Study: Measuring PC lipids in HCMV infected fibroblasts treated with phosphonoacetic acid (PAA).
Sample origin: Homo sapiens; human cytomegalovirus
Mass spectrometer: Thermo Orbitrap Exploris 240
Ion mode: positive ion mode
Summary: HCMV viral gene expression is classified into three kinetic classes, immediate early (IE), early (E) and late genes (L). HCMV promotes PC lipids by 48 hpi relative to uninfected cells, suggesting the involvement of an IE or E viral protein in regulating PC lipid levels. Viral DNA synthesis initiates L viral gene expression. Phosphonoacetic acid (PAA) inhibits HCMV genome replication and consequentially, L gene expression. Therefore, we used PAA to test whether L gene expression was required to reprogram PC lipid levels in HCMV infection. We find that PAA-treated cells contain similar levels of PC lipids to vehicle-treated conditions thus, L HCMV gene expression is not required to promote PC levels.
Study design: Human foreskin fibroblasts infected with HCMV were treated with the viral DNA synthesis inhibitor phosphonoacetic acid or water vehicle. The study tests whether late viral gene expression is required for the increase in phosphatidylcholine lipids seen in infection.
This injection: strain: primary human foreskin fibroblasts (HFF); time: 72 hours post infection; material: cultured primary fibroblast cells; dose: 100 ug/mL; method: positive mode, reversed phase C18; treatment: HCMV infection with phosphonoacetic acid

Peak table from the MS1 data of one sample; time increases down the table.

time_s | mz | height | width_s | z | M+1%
1162 | 535.824 | 7.4e4 | 11 | - | -
1163 | 467.493 | 9.8e4 | 10 | - | -
1163 | 240.232 | 9.2e4 | 23 | - | -
1163 | 422.327 | 7.9e4 | 24 | - | -
1163 | 221.117 | 7.1e4 | 12 | - | -
1164 | 611.185 | 9.2e4 | 23 | - | -
1164 | 626.282 | 8.6e4 | 89 | - | -
1164 | 496.420 | 8.2e4 | 21 | - | -
1164 | 533.403 | 7.5e4 | 6 | - | -
1166 | 431.238 | 6.8e4 | 16 | - | -
1167 | 352.898 | 8.5e4 | 12 | - | -
1167 | 547.455 | 6.9e4 | 8 | - | -
1168 | 712.486 | 9.3e4 | 16 | - | -
1168 | 238.167 | 6.8e4 | 12 | - | -
1170 | 294.939 | 1.2e5 | 35 | - | -
1170 | 558.452 | 9.0e4 | 14 | - | -
1170 | 872.651 | 8.6e4 | 18 | - | -
1170 | 561.434 | 7.0e4 | 10 | - | -
1171 | 453.785 | 8.9e4 | 58 | - | -
1171 | 556.441 | 6.8e4 | 12 | - | -
1173 | 300.072 | 1.1e5 | 40 | - | -
1173 | 363.944 | 6.7e4 | 13 | - | -
1174 | 536.165 | 6.2e4 | 31 | - | -
1175 | 544.436 | 2.2e5 | 44 | - | -
1175 | 680.703 | 9.5e4 | 11 | - | -
1177 | 547.418 | 6.7e4 | 21 | - | -
1179 | 211.194 | 9.7e4 | 15 | - | -
1180 | 530.420 | 7.9e4 | 41 | - | -
1180 | 575.175 | 7.4e4 | 36 | - | -
1180 | 596.609 | 7.2e4 | 17 | - | -
1182 | 574.446 | 7.5e4 | 6 | - | -
1183 | 533.439 | 1.2e5 | 14 | - | -
1183 | 240.232 | 8.5e4 | 13 | - | -
1183 | 584.473 | 7.0e4 | 7 | - | -
1184 | 447.347 | 1.1e5 | 20 | - | -
1184 | 304.229 | 7.0e4 | 20 | - | -
1185 | 216.196 | 9.7e4 | 41 | - | -
1186 | 545.439 | 8.2e4 | 21 | - | -
1186 | 719.436 | 1.1e5 | 24 | - | -
1186 | 206.190 | 1.1e5 | 58 | - | -
1186 | 485.467 | 7.7e4 | 37 | - | -
1186 | 520.436 | 7.2e4 | 18 | - | -
1188 | 566.888 | 7.4e4 | 14 | - | -
1190 | 214.217 | 3.6e5 | 326 | 1 | 15
1190 | 419.316 | 8.0e4 | 65 | - | -
1190 | 298.211 | 7.3e4 | 68 | - | -
1190 | 220.206 | 6.6e4 | 26 | - | -
1192 | 532.436 | 2.5e5 | 69 | - | -
1192 | 453.478 | 8.7e4 | 31 | - | -
1192 | 680.703 | 7.1e4 | 12 | - | -
1193 | 510.052 | 9.4e4 | 14 | - | -
1193 | 540.447 | 7.4e4 | 20 | - | -
1193 | 578.441 | 6.5e4 | 18 | - | -
1194 | 262.050 | 6.9e4 | 28 | - | -
1194 | 468.389 | 6.3e4 | 9 | - | -
1195 | 447.347 | 6.6e4 | 8 | - | -
1196 | 611.184 | 7.9e4 | 20 | - | -
1196 | 256.269 | 7.3e4 | 8 | - | -
1196 | 614.535 | 6.6e4 | 6 | - | -
1196 | 241.222 | 6.5e4 | 12 | - | -
1197 | 444.405 | 9.0e4 | 36 | - | -
1199 | 448.342 | 1.1e5 | 67 | - | -
1199 | 566.888 | 8.2e4 | 11 | - | -
1199 | 556.442 | 7.7e4 | 11 | - | -
1200 | 820.521 | 1.0e5 | 136 | - | -
1200 | 592.457 | 7.8e4 | 20 | - | -
1201 | 562.446 | 1.3e5 | 14 | - | -
1202 | 835.239 | 9.7e4 | 82 | - | -
1202 | 562.402 | 9.2e4 | 45 | - | -
1202 | 581.830 | 9.0e4 | 32 | - | -
1202 | 779.557 | 6.4e4 | 20 | - | -
1202 | 482.891 | 6.3e4 | 16 | - | -
1202 | 520.436 | 6.2e4 | 6 | - | -
1203 | 558.451 | 1.1e5 | 39 | - | -
1203 | 213.204 | 8.5e4 | 44 | - | -
1203 | 593.598 | 7.9e4 | 9 | - | -
1203 | 780.568 | 7.2e4 | 13 | - | -
1204 | 712.486 | 6.8e4 | 15 | - | -
1205 | 862.648 | 1.1e5 | 10 | - | -
1205 | 872.651 | 1.1e5 | 54 | - | -
1205 | 298.211 | 9.8e4 | 6 | - | -
1205 | 496.420 | 9.8e4 | 42 | - | -
1205 | 724.534 | 9.0e4 | 97 | - | -
1205 | 467.382 | 8.2e4 | 48 | - | -
1205 | 544.138 | 7.2e4 | 16 | - | -
1205 | 236.173 | 6.7e4 | 48 | - | -
1207 | 545.439 | 8.3e4 | 12 | - | -
1207 | 547.418 | 7.0e4 | 41 | - | -
1207 | 393.066 | 6.9e4 | 10 | - | -
1208 | 362.926 | 6.7e4 | 11 | - | -
1208 | 519.387 | 6.6e4 | 6 | - | -
1209 | 561.434 | 8.0e4 | 11 | - | -
1209 | 207.186 | 6.3e4 | 16 | - | -
1210 | 237.196 | 7.3e4 | 26 | - | -
1211 | 566.888 | 8.2e4 | 33 | - | -
1211 | 422.326 | 7.1e4 | 27 | - | -
1212 | 431.237 | 7.5e4 | 14 | - | -
1213 | 530.869 | 6.6e4 | 14 | - | -
1213 | 220.206 | 6.5e4 | 15 | - | -
1213 | 700.253 | 6.2e4 | 7 | - | -
